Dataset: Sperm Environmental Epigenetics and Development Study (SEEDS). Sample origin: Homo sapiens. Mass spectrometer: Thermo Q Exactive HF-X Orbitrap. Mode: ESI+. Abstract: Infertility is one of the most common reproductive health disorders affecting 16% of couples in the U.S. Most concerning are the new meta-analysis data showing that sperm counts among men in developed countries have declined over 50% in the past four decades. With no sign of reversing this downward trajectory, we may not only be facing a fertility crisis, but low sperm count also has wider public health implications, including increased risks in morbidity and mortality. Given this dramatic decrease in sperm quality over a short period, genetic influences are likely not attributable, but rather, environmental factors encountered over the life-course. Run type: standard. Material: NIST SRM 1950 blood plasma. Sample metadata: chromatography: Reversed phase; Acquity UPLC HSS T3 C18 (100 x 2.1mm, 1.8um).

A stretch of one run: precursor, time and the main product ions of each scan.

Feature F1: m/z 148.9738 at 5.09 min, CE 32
**> 40 %** 84.9596
**10–40 %** 93.0128, 105.9347, 106.9926, 111.0236, 121.0098, 121.0289
**≤ 10 %** 74.9364, 85.8693

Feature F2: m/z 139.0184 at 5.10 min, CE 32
**> 40 %** 83.0501, 93.0694, 125.0390

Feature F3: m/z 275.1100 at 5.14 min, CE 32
**> 40 %** 275.1102
**≤ 10 %** 217.1048

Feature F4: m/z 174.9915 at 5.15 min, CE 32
**> 40 %** 161.0103
**10–40 %** 84.9597, 98.9598
**≤ 10 %** 82.9420, 100.9527, 100.9909, 118.9634, 128.9852, 132.9792, 142.9990, 146.9955, 158.9914, 160.9598, 165.0072

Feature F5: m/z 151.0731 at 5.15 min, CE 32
**> 40 %** 88.9685, 104.9635
**10–40 %** 56.9425, 72.9372, 74.9529, 86.9531, 88.9326, 90.9478, 100.9321, 102.9477, 118.9428, 118.9788, 132.9584
**≤ 10 %** 122.9743

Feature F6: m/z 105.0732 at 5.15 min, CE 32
**> 40 %** 72.9372
**10–40 %** 56.9426, 73.0470, 90.9477, 91.0574, 102.9479, 105.0700
**≤ 10 %** 55.9349, 74.9531, 86.9534, 88.9324

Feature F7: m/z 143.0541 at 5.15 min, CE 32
**> 40 %** 84.9596, 98.9592, 125.0235
**10–40 %** 91.8690, 92.9002, 97.0278, 97.0636, 118.9536, 128.9339

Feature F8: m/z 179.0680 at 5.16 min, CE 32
**> 40 %** 84.9598, 161.0122
**10–40 %** 72.9375, 90.9480, 102.9695, 104.9637, 116.9619, 118.9428, 132.9583, 132.9791, 133.0166, 136.9530, 150.9684, 179.0662

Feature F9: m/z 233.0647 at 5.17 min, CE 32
**> 40 %** 84.9597, 173.0484, 201.0466, 219.0247
**10–40 %** 155.0376, 156.9898, 184.9110, 189.0190, 190.9890, 202.9838, 205.0101, 218.9488, 220.9955, 233.0675

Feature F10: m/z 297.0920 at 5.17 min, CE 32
**> 40 %** 281.0515, 283.0302
**10–40 %** 73.0468, 225.0426, 265.0206, 266.9951
**≤ 10 %** 91.0571, 248.9888, 285.0458

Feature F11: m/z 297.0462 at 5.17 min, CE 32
**> 40 %** 281.0514, 283.0302
**10–40 %** 73.0469, 225.0421, 265.0214, 266.9950
**≤ 10 %** 91.0569, 208.8850, 248.9907, 285.0448

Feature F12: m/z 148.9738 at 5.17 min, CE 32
**> 40 %** 84.9599, 121.0284
**10–40 %** 106.9921, 111.0232, 121.0089

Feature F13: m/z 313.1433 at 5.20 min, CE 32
**> 40 %** 299.0614
**10–40 %** 91.0543, 281.0509, 283.0294
**≤ 10 %** 149.0234, 265.0199, 297.0462

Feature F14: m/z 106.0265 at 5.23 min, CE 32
**> 40 %** 55.9350, 58.9431, 60.0449, 70.0650, 72.9376, 79.0545, 88.0764, 88.9526
**10–40 %** 73.9377, 74.9377, 90.9471, 91.9397

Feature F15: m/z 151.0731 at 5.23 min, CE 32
**> 40 %** 88.9684, 104.9634
**10–40 %** 56.9425, 72.9373, 74.9529, 86.9530, 88.9325, 90.9478, 100.9320, 102.9475, 118.9428, 118.9789, 132.9582
**≤ 10 %** 122.9740

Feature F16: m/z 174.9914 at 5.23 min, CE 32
**> 40 %** 161.0103
**10–40 %** 84.9597, 98.9596
**≤ 10 %** 56.9649, 82.9418, 100.9912, 114.9680, 118.9634, 128.9852, 132.9791, 146.9951, 158.9915, 160.9596, 165.0072

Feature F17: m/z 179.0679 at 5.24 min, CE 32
**> 40 %** 84.9597, 161.0123
**10–40 %** 72.9374, 74.9528, 90.9478, 102.9695, 104.9631, 118.9429, 132.9583, 132.9802, 133.0169, 136.9526, 150.9682, 179.0658

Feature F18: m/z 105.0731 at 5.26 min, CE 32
**> 40 %** 72.9372, 90.9478
**10–40 %** 56.9425, 73.0469, 91.0575, 105.0703
**≤ 10 %** 55.9348, 61.0847, 74.9530, 86.9535, 88.9323, 102.9475

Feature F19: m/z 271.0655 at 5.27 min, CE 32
**> 40 %** 144.9978, 171.0127
**10–40 %** 130.9823, 200.9172, 213.0595, 228.9140, 256.9048
**≤ 10 %** 98.9537, 200.8648

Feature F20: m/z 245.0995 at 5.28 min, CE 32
**> 40 %** 183.9121, 245.0989
**10–40 %** 113.0346, 164.8997, 199.9437, 201.9219, 213.9594, 217.9551, 218.8692, 220.8814, 231.9678
**≤ 10 %** 136.9037, 185.9274, 199.1140

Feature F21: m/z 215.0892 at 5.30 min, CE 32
**> 40 %** 215.0891
**10–40 %** 84.9597
**≤ 10 %** 56.9650, 158.9271, 168.9255, 182.9031, 182.9412, 184.9131, 186.9333, 187.0279, 196.9174, 200.9505, 201.0401, 204.9401

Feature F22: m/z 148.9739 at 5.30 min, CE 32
**> 40 %** 84.9597
**10–40 %** 93.0129, 106.9923, 111.0237, 121.0090, 121.0286
**≤ 10 %** 106.0270

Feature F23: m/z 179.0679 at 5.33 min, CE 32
**> 40 %** 84.9597, 161.0123
**10–40 %** 72.9371, 90.9481, 102.9706, 104.9635, 104.9842, 116.9626, 118.9427, 132.9590, 132.9798, 133.0170, 150.9686, 179.0670

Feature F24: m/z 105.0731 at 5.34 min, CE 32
**> 40 %** 72.9372
**10–40 %** 56.9425, 73.0470, 90.9478, 91.0572, 102.9477, 105.0698
**≤ 10 %** 74.9522, 86.9532, 88.9316

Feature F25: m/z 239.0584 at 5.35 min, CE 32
**> 40 %** 225.0479
**10–40 %** 73.0464, 209.0665, 224.9263, 224.9683, 227.0220
**≤ 10 %** 84.9598, 89.0597, 176.9520, 194.9607, 206.9585, 208.9746, 211.0271, 229.0006

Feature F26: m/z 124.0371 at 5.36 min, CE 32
**> 40 %** 111.0233, 124.0388
**10–40 %** 92.8998, 93.0121, 96.0428
**≤ 10 %** 78.9965, 81.0692, 83.8784, 97.0068, 109.9668, 110.9551, 112.0384

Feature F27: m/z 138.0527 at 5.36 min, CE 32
**> 40 %** 138.0536
**10–40 %** 88.9526, 95.0854, 96.0444, 110.0599, 111.0238, 121.0287, 121.1015, 125.0399

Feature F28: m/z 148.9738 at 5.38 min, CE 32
**> 40 %** 84.9597
**10–40 %** 106.9920, 111.0231, 121.0090, 121.0289
**≤ 10 %** 93.0118, 113.9576

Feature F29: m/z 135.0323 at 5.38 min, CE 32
**> 40 %** 84.9597
**10–40 %** 87.1002, 104.9484
**≤ 10 %** 58.9428, 91.9404, 102.9700, 106.9638

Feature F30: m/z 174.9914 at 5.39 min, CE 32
**> 40 %** 161.0103
**10–40 %** 84.9599, 98.9596, 132.9789
**≤ 10 %** 82.9418, 100.9911, 118.9640, 128.9840, 142.9498, 142.9995, 146.9954, 158.9915, 160.9609, 165.0074

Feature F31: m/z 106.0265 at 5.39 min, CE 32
**> 40 %** 55.9347, 60.0444, 70.0652, 88.0756, 88.9522
**10–40 %** 58.9427, 72.9370, 75.9451, 91.0547

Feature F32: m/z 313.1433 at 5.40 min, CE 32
**> 40 %** 299.0618
**10–40 %** 91.0544, 208.0422, 281.0509, 283.0301
**≤ 10 %** 140.0163, 149.0237, 166.0325, 265.0179, 266.9982, 271.0744, 297.0447

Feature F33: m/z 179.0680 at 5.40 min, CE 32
**> 40 %** 84.9598, 161.0123
**10–40 %** 72.9372, 90.9476, 102.9703, 104.9634, 116.9618, 118.9426, 132.9585, 132.9793, 133.0170, 150.9683, 151.0282, 179.0661

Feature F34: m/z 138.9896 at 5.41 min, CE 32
**> 40 %** 83.0483, 95.0488, 96.0792

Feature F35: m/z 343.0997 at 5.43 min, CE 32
**> 40 %** 167.0679
**10–40 %** 65.3643, 107.5219, 108.1062, 343.1031
**≤ 10 %** 235.7070

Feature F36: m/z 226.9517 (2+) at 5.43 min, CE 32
**> 40 %** 90.9767, 228.9962
**10–40 %** 84.9596, 158.9638, 159.0146, 182.9890, 183.9138, 210.9915, 212.9526, 213.0029, 230.9541, 231.0034, 247.0134
**≤ 10 %** 201.6841

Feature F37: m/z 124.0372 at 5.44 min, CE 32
**> 40 %** 111.0234, 124.0389
**10–40 %** 92.8997, 93.0121, 96.0426
**≤ 10 %** 59.9304, 78.9968, 82.0739, 92.9499, 96.0797, 97.0070, 108.9394, 109.9646, 112.0385

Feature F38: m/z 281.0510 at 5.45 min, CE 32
**> 40 %** 105.0336, 106.0370, 266.9997, 281.0490
**10–40 %** 73.0470, 91.0555, 208.8846, 234.9493, 238.9519, 248.9071, 248.9709, 253.8801, 265.0207, 266.9284

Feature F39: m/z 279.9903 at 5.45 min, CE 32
**> 40 %** 105.0336
**≤ 10 %** 85.0285, 149.0237, 162.0559, 279.9902

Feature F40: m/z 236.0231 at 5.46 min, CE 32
**> 40 %** 192.0336, 210.0432, 236.0229
**10–40 %** 174.0240, 221.9815, 222.9757
**≤ 10 %** 56.9652, 84.9604, 178.0195, 191.9718, 205.9835, 218.0163, 223.0657

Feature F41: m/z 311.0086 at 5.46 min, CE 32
**> 40 %** 96.9382, 105.0338, 208.8857, 233.9855, 234.9951, 251.9980, 264.8722, 284.8767, 296.9185
**10–40 %** 80.0500

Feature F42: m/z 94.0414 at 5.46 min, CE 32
**> 40 %** 94.0415
**10–40 %** 66.0466
**≤ 10 %** 53.0392, 67.0546

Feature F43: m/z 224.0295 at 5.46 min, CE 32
**> 40 %** 208.0335, 224.0283
**10–40 %** 192.0342, 210.0056, 210.0520
**≤ 10 %** 73.0474, 84.9595, 148.1574, 149.9599, 177.9684, 179.9165, 180.0401, 195.9140, 196.9218

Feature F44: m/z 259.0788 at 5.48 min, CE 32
**> 40 %** 259.0753
**10–40 %** 164.8995, 202.9132, 218.8687
**≤ 10 %** 84.9594, 127.0501, 168.9255, 183.9117, 220.8842, 227.9375, 230.9070, 240.8882, 244.9252, 248.9352

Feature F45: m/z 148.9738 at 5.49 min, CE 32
**> 40 %** 84.9598
**10–40 %** 50.0418, 78.9958, 93.0126, 106.9920, 111.0229, 121.0282

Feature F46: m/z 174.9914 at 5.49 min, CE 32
**> 40 %** 161.0104
**10–40 %** 84.9596, 98.9597
**≤ 10 %** 82.9419, 100.9911, 118.9640, 128.9862, 132.9786, 143.0001, 146.9951, 158.9909, 160.9608, 161.9814, 165.0080

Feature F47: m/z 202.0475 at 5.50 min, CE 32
**> 40 %** 160.0153, 174.0520, 202.0456
**10–40 %** 84.9599, 189.0010, 192.0599

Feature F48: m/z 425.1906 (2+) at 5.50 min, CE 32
**> 40 %** 110.0718, 120.0804, 166.0866
**10–40 %** 76.4319, 100.2983, 166.8357, 459.3434

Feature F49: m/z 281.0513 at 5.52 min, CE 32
**> 40 %** 234.9515, 238.9507, 248.9686, 253.8801, 265.0215, 266.9274, 266.9964
**10–40 %** 73.0467, 84.9592, 174.9687, 208.8828, 236.8736, 236.9227, 248.9040

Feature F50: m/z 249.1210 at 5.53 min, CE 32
**> 40 %** 174.9000, 234.9517
**10–40 %** 84.9597, 156.8891, 169.0227, 186.9737, 190.8743, 192.9110, 204.9866, 208.9586, 220.9041
**≤ 10 %** 69.9824, 161.9385

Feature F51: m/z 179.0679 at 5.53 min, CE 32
**> 40 %** 84.9598, 161.0125
**10–40 %** 72.9372, 90.9478, 102.9701, 104.9631, 104.9848, 116.9636, 118.9428, 132.9587, 132.9796, 133.0173, 150.9695, 179.0664

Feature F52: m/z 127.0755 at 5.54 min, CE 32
**> 40 %** 113.0191
**10–40 %** 84.0811, 95.0084, 99.0034
**≤ 10 %** 80.9918, 81.0688, 82.0639, 85.0639, 109.0258, 111.0218

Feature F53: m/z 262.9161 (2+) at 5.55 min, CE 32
**> 40 %** 84.9597, 174.9005, 248.9004, 248.9679
**10–40 %** 113.0597, 129.5411, 156.8902, 173.0807, 192.9103, 208.8845, 218.9553, 220.9056, 230.8897, 266.9110

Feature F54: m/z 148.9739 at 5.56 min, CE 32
**> 40 %** 84.9598, 121.0293
**10–40 %** 106.9925, 111.0232, 121.0102

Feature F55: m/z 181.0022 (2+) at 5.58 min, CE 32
**> 40 %** 84.9598
**10–40 %** 102.9703, 116.9862, 121.0079, 139.0182, 149.0250
**≤ 10 %** 106.9923, 111.0230, 123.0412, 125.0029, 134.9955, 149.0025, 163.0373, 167.0124

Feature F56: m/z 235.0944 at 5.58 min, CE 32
**> 40 %** 235.0931
**10–40 %** 72.9378, 84.9602, 88.9689, 90.9483, 94.8953, 102.0554, 104.9640, 130.9795, 132.9984, 143.0165, 161.0298, 220.9069, 220.9835

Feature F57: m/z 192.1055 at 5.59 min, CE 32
**> 40 %** 127.9561, 145.9668, 163.9773, 177.9566
**10–40 %** 83.9300, 84.9596, 90.9477, 102.9484, 105.9348, 132.9585, 144.9585, 159.9469, 161.0136, 175.0793

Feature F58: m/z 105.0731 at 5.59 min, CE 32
**> 40 %** 72.9372
**10–40 %** 56.9424, 73.0471, 90.9478, 91.0578, 102.9482, 105.0702
**≤ 10 %** 53.0392, 55.9349, 86.9535, 88.9323

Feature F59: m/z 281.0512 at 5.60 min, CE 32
**> 40 %** 73.0467, 248.9694, 265.0202, 266.9298, 266.9995
**10–40 %** 78.0987, 91.0580, 173.1988, 174.9699, 208.8839, 225.0439, 234.9514, 238.9507, 248.9055

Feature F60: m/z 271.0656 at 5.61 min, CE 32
**> 40 %** 144.9975
**10–40 %** 130.9819, 213.0604
**≤ 10 %** 69.0703, 112.9722, 126.9878, 200.9168, 256.9067
